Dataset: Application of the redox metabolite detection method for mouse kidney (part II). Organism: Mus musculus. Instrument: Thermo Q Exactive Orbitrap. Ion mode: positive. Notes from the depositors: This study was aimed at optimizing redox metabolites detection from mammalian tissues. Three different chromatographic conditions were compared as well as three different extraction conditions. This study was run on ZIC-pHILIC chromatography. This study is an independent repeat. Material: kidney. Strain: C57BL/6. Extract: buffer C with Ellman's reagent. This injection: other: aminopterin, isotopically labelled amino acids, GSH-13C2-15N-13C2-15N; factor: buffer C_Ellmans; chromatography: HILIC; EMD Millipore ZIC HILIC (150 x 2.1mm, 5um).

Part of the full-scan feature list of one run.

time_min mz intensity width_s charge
8.26 364.198 1.5e5 12 -
8.26 406.037 1.4e5 22 -
8.26 341.146 8.9e4 12 -
8.26 136.076 6.1e4 7 -
8.28 343.107 4.5e5 13 -
8.28 246.181 4.0e5 18 -
8.28 230.027 3.5e5 46 -
8.28 347.181 2.4e5 10 -
8.28 327.166 1.6e5 16 -
8.28 327.116 1.5e5 13 -
8.28 297.106 1.2e5 7 -
8.28 320.181 9.4e4 13 -
8.28 290.171 6.9e4 7 -
8.31 87.044 1.7e5 19 -
8.31 618.059 1.2e5 15 -
8.31 240.036 9.5e4 15 -
8.31 255.108 8.9e4 10 -
8.31 115.075 6.9e4 18 -
8.33 396.120 5.9e5 13 1
8.33 309.042 4.6e5 16 -
8.33 292.158 1.2e5 16 -
8.33 364.187 9.0e4 13 -
8.33 274.139 8.3e4 27 -
8.36 361.172 5.1e5 16 1
8.36 183.086 3.2e5 18 -
8.36 100.076 3.1e5 21 -
8.36 305.134 2.4e5 19 -
8.36 332.075 1.6e5 16 -
8.36 308.045 1.4e5 12 -
8.36 387.019 1.1e5 7 -
8.36 166.107 7.4e4 25 -
8.36 873.533 6.5e4 12 -
8.38 146.980 3.6e5 37 -
8.38 277.089 3.2e5 18 -
8.38 236.014 3.1e5 13 -
8.38 192.087 2.7e5 15 -
8.38 270.119 1.7e5 16 -
8.38 407.270 1.2e5 37 -
8.38 304.086 1.1e5 15 -
8.38 190.119 9.9e4 13 -
8.38 236.113 8.0e4 28 -
8.38 241.141 6.8e4 7 -
8.41 291.155 8.8e5 18 -
8.41 243.145 7.6e5 16 1
8.41 237.108 4.0e5 52 -
8.41 313.151 3.2e5 13 -
8.41 312.117 2.0e5 16 -
8.41 221.042 1.3e5 15 -
8.41 313.136 1.1e5 9 -
8.41 117.066 8.9e4 22 -
8.41 216.087 8.5e4 6 -
8.41 183.078 7.6e4 25 -
8.43 194.118 7.3e5 171 -
8.43 322.107 6.6e5 16 1
8.43 176.092 6.2e5 16 -
8.43 204.123 5.9e5 6 -
8.43 290.134 5.5e5 15 1
8.43 400.133 4.0e5 16 1
8.43 90.055 3.6e5 16 -
8.43 97.991 2.7e5 100 -
8.43 229.129 2.1e5 16 -
8.43 130.050 2.1e5 44 -
8.43 261.181 2.1e5 19 -
8.43 156.029 1.5e5 30 -
8.43 314.084 1.4e5 16 -
8.43 422.106 1.3e5 24 -
8.43 230.113 1.3e5 24 -
8.43 263.160 1.2e5 25 -
8.43 166.071 1.2e5 31 -
8.43 186.160 1.1e5 34 -
8.43 265.127 9.8e4 9 -
8.43 222.097 9.0e4 36 -
8.43 393.118 8.8e4 16 -
8.43 172.097 8.8e4 16 -
8.43 150.058 7.8e4 9 -
8.43 240.084 7.6e4 6 -
8.43 139.018 7.6e4 22 -
8.43 178.123 7.0e4 18 -
8.43 163.071 6.6e4 13 -
8.43 346.053 6.4e4 10 -
8.43 163.060 6.2e4 18 -
8.43 332.170 6.1e4 10 -
8.46 233.063 4.5e5 19 -
8.46 384.150 2.5e5 21 -
8.46 390.060 1.0e5 16 -
8.46 207.159 9.9e4 38 -
8.46 348.176 9.1e4 13 -
8.46 618.183 8.9e4 22 -
8.46 82.014 8.8e4 36 -
8.46 288.155 7.9e4 9 -
8.46 200.092 6.4e4 12 -
8.48 389.239 5.3e5 18 1
8.48 263.111 5.2e5 13 -
8.48 242.126 3.4e5 16 -
8.48 378.151 2.9e5 15 -
8.48 212.102 2.4e5 16 -
8.48 357.213 1.6e5 27 -
8.48 218.102 1.3e5 18 -
8.48 246.097 9.3e4 9 -
8.48 256.090 8.9e4 18 -
8.48 115.964 8.4e4 16 -
8.48 525.180 8.3e4 10 -
8.48 155.118 7.4e4 7 -
8.48 116.107 6.1e4 15 -
8.51 308.121 3.0e5 15 -
8.51 274.092 1.5e5 19 -
8.51 311.164 1.4e5 40 -
8.51 250.051 1.2e5 28 -
8.51 128.953 9.6e4 16 -
8.51 298.097 7.8e4 24 -
8.51 411.222 7.2e4 9 -
8.51 226.128 6.7e4 15 -
8.53 361.208 6.3e5 15 1
8.53 185.963 5.3e5 21 -
8.53 236.222 1.3e5 36 -
8.53 201.937 7.4e4 9 -
8.53 317.148 6.5e4 24 -
8.56 178.071 2.7e5 21 -
8.56 395.079 9.3e4 12 -
8.56 265.085 7.0e4 12 -
8.58 204.056 6.5e5 16 1
8.58 244.129 3.4e5 18 -
8.58 275.135 1.8e5 24 -
8.58 230.006 1.6e5 24 -
8.58 183.149 1.3e5 25 -
8.58 394.096 1.1e5 9 -
8.58 215.016 1.1e5 13 -
8.58 459.997 1.0e5 22 -
8.58 244.079 9.4e4 9 -
8.58 383.191 9.1e4 13 -
8.58 378.212 7.1e4 10 -
8.61 263.073 9.1e5 19 1
8.61 370.172 8.1e5 16 1
8.61 234.077 7.5e5 22 1
8.61 299.135 6.7e5 16 1
8.61 227.100 5.5e5 15 -
8.61 185.590 5.4e5 13 -
8.61 310.113 4.4e5 15 -
8.61 148.060 4.1e5 41 -
8.61 213.084 3.9e5 12 -
8.61 454.192 3.1e5 15 -
8.61 538.176 2.2e5 16 -
8.61 320.170 2.2e5 18 -
8.61 385.004 1.7e5 19 -
8.61 297.142 1.5e5 13 -
8.61 243.074 1.2e5 15 -
8.61 292.102 1.1e5 19 -
8.61 177.076 1.0e5 9 -
8.61 234.133 9.6e4 16 -
8.61 169.122 8.8e4 24 -
8.61 614.181 8.3e4 28 -
8.63 349.100 7.0e5 16 1
8.63 247.140 5.3e5 15 -
8.63 146.081 4.1e5 16 -
8.63 137.046 3.9e5 6 -
8.63 143.082 3.6e5 19 -
8.63 143.995 3.4e5 22 -
8.63 214.091 2.4e5 44 -
8.63 823.060 2.3e5 10 -
8.63 177.069 2.2e5 16 -
8.63 148.043 2.1e5 13 -
8.63 174.076 1.9e5 13 -
8.63 289.176 1.6e5 16 -
8.63 128.071 1.3e5 18 -
8.63 308.028 1.1e5 15 -
8.63 218.072 1.1e5 7 -
8.63 362.138 9.9e4 12 -
8.63 403.014 8.7e4 10 -
8.63 103.956 7.9e4 21 -
8.63 233.077 7.7e4 9 -
8.63 611.184 7.6e4 12 -
8.63 384.213 7.0e4 7 -
8.65 275.160 8.2e5 12 1
8.65 180.087 8.0e5 42 -
8.65 219.026 7.4e5 16 -
8.65 303.155 4.7e5 16 -
8.65 332.095 3.1e5 15 -
8.65 156.069 2.8e5 10 -
8.65 397.132 2.5e5 13 -
8.65 463.146 2.1e5 15 -
8.65 239.114 2.0e5 15 -
8.65 233.149 1.9e5 13 -
8.65 202.068 1.6e5 21 -
8.65 290.171 1.4e5 9 -
8.65 230.990 9.1e4 16 -
8.65 127.039 9.1e4 16 -
8.65 251.000 9.0e4 31 -
8.65 412.106 6.6e4 9 -
8.68 252.144 3.2e5 13 -
8.68 272.124 2.9e5 15 -
8.68 194.085 2.7e5 46 -
8.68 323.000 2.2e5 18 -
8.68 276.119 1.7e5 10 -
8.68 377.050 1.5e5 10 -
8.68 372.224 1.4e5 10 -
8.68 248.017 1.4e5 18 -
8.70 213.098 7.9e5 16 -
8.70 332.164 7.2e5 12 1
8.70 178.059 5.4e5 13 -
8.70 390.105 4.0e5 12 -
8.70 306.030 3.9e5 18 -
8.70 386.146 3.8e5 12 -
8.70 327.166 3.1e5 12 -
8.70 294.109 2.5e5 10 1
8.70 212.113 2.4e5 13 -
8.70 277.139 2.2e5 12 -
8.70 230.121 1.7e5 40 -
8.70 156.082 1.6e5 6 -
8.70 301.074 1.5e5 16 -
8.70 518.043 1.4e5 12 -
8.70 156.025 1.3e5 9 -
8.70 494.079 1.3e5 12 -
8.70 300.155 1.2e5 13 -
8.70 189.037 1.2e5 10 -
8.70 342.166 1.1e5 24 -
8.70 399.081 1.0e5 12 -
8.70 236.998 9.8e4 21 -
8.70 346.161 8.7e4 10 -
8.70 110.290 8.5e4 9 -
8.70 72.081 7.9e4 25 -
8.73 125.076 7.7e5 13 -
8.73 157.074 7.6e5 13 -
8.73 320.145 5.4e5 12 -
8.73 219.047 3.5e5 12 -
8.73 338.182 3.1e5 13 -
8.73 495.076 2.8e5 13 -
8.73 888.648 2.5e5 13 -
8.73 342.127 2.5e5 7 -
8.73 407.076 2.4e5 13 -
8.73 193.082 2.2e5 16 -
8.73 326.132 1.9e5 7 -
8.73 164.091 1.5e5 7 -
8.73 82.052 1.5e5 9 -
8.73 184.181 1.4e5 36 -
8.73 221.085 1.4e5 10 -
8.73 192.138 1.3e5 38 -
8.75 74.060 7.2e5 15 -
8.75 290.134 5.8e5 9 -
8.75 302.071 5.1e5 21 -
8.75 731.053 4.7e5 15 -
8.75 688.114 4.5e5 12 -
8.75 617.180 4.1e5 43 -
8.75 730.943 3.6e5 13 -
8.75 354.202 3.6e5 10 -
8.75 371.042 3.4e5 12 -
8.75 335.092 3.2e5 13 -
8.75 164.085 2.9e5 10 -
8.75 136.022 2.8e5 53 -
8.75 434.335 2.1e5 15 -
8.75 143.019 1.9e5 18 -
8.75 735.572 1.8e5 7 -
8.75 189.087 1.6e5 13 -
8.75 389.104 1.4e5 9 -
8.75 249.144 1.2e5 24 -
8.78 335.082 7.2e5 21 -
8.78 572.233 6.6e5 7 -
8.78 252.078 5.8e5 16 -
8.78 822.685 5.4e5 15 -
8.78 731.165 4.9e5 18 -
8.78 822.810 4.1e5 13 -
8.78 209.077 3.6e5 46 -
8.78 118.079 3.0e5 12 -
8.78 333.569 3.0e5 9 -
8.78 940.069 2.9e5 12 -
8.78 242.113 2.8e5 9 -
8.78 268.051 2.6e5 4 -
8.78 219.195 2.6e5 46 -
8.78 255.018 2.4e5 7 -
8.78 114.055 1.8e5 4 -
8.80 163.133 3.6e5 59 -
8.80 102.128 2.9e5 23 -
8.80 106.086 2.2e5 16 -
8.83 612.171 6.0e5 6 -
8.83 367.066 3.8e5 10 -
8.83 152.128 2.8e5 53 -
8.88 283.109 8.2e5 10 -
8.88 361.087 7.7e5 12 -
8.88 537.195 7.5e5 7 -
8.88 86.095 6.8e5 19 -
8.88 71.072 6.4e5 25 -
8.88 445.163 5.3e5 7 -
8.90 115.050 7.8e5 17 -
8.90 731.277 5.4e5 13 -
8.92 261.604 7.5e5 9 -
8.92 523.199 5.7e5 7 -
8.92 210.061 4.9e5 50 -
8.92 182.165 4.2e5 10 -
8.92 87.079 3.8e5 16 -
8.95 888.815 8.0e5 16 -
9.00 479.140 6.9e5 12 -
9.00 95.013 5.3e5 20 -
9.02 696.135 7.4e5 9 -
9.04 443.131 7.4e5 22 -
9.07 166.063 7.8e5 20 -
9.07 186.106 5.8e5 20 -
9.07 473.085 3.8e5 9 -
9.09 378.084 9.3e5 10 -
9.09 258.076 8.0e5 13 -
9.09 105.110 6.4e5 16 -
9.09 97.027 4.3e5 22 -
9.09 91.769 3.3e5 28 -
9.12 97.028 8.7e5 13 -
9.12 119.086 7.1e5 47 -
9.12 848.129 6.0e5 10 -
9.14 252.040 8.2e5 17 -
9.14 751.095 6.7e5 12 -
9.14 132.118 3.6e5 9 -
9.16 220.082 2.8e5 9 -
9.19 426.048 9.3e5 17 -
9.19 149.082 8.1e5 4 -
9.19 523.048 7.3e5 20 -
9.19 302.134 3.6e5 9 -
9.21 645.099 8.4e5 7 2
9.21 127.019 7.1e5 23 -
9.21 348.053 6.5e5 7 -
9.21 449.051 5.1e5 10 -
9.21 130.159 4.9e5 105 -
9.21 775.073 3.3e5 10 -
9.21 210.061 3.3e5 23 -
9.21 102.128 2.9e5 90 -
9.24 398.033 9.5e5 19 -
9.24 582.591 9.3e5 10 1
9.24 126.018 8.9e5 10 -
9.24 773.077 8.3e5 16 -
9.24 130.045 6.6e5 17 -
9.24 273.018 5.6e5 10 -
9.24 253.041 3.4e5 7 -
9.24 770.113 3.3e5 9 2
9.26 126.027 8.8e5 13 -
9.26 520.085 8.2e5 12 -
9.26 707.606 6.4e5 9 -
9.26 73.901 4.1e5 6 -
9.26 209.077 4.0e5 21 -
9.26 395.069 3.7e5 9 -
9.26 656.089 3.6e5 6 -
9.26 235.042 3.5e5 13 -
9.26 543.072 3.2e5 15 -
9.26 189.087 2.8e5 15 -
9.29 336.119 3.6e5 15 -
9.29 131.047 3.5e5 13 -
9.29 307.150 2.8e5 15 -
9.29 315.076 1.8e5 12 -
9.29 531.074 1.8e5 7 -
9.29 236.222 1.4e5 28 -
9.33 130.054 6.2e5 12 -
9.33 524.058 3.5e5 13 -
9.33 147.030 3.0e5 10 -
9.33 210.089 2.6e5 12 -
9.33 319.150 2.4e5 12 -
9.33 346.081 1.9e5 9 -
9.33 800.120 1.8e5 12 -
9.33 130.090 1.7e5 7 -
9.33 130.041 1.3e5 9 -
9.33 259.128 1.1e5 12 -
9.36 428.036 4.9e5 12 -
9.36 169.058 4.6e5 21 -
9.36 301.114 3.2e5 12 -
9.36 862.629 2.8e5 9 -
9.36 460.194 2.6e5 10 -
9.36 147.067 2.5e5 10 -
9.36 172.060 2.2e5 12 -
9.36 244.165 1.8e5 12 -
9.36 617.180 1.4e5 46 -
9.36 325.143 1.3e5 16 -
9.36 180.110 1.2e5 22 -
9.36 136.590 1.1e5 7 -
9.36 284.099 1.1e5 16 -
9.36 287.222 6.4e4 12 -
9.38 225.123 4.6e5 13 -
9.38 811.113 4.1e5 9 1
9.38 276.155 3.5e5 15 -
9.38 320.053 2.6e5 12 -
9.38 822.560 2.6e5 10 -
9.38 177.123 2.5e5 13 -
9.38 191.066 2.2e5 22 -
9.38 737.614 2.2e5 10 -
9.38 235.129 1.7e5 12 -
9.38 675.106 1.4e5 6 -
9.38 82.014 1.3e5 19 -
9.38 327.068 1.2e5 10 -
9.38 793.593 8.0e4 18 -
9.41 686.099 8.3e5 16 1
9.41 342.141 8.2e5 12 1
9.41 204.044 4.1e5 32 -
9.41 537.042 3.8e5 31 -
9.41 267.097 3.3e5 15 -
9.41 242.113 2.2e5 10 -
9.41 146.045 2.1e5 21 -
9.41 313.114 1.9e5 15 -
9.41 116.034 1.5e5 15 -
9.41 295.096 1.3e5 13 -
9.41 175.043 9.7e4 9 -
9.41 159.149 8.4e4 10 -
9.43 173.092 8.4e5 13 -
9.43 221.113 4.0e5 15 -
9.43 272.171 2.5e5 19 -
9.43 127.087 1.5e5 16 -
9.43 399.250 9.8e4 19 -
9.43 246.181 9.7e4 9 -
9.43 364.064 8.5e4 10 -
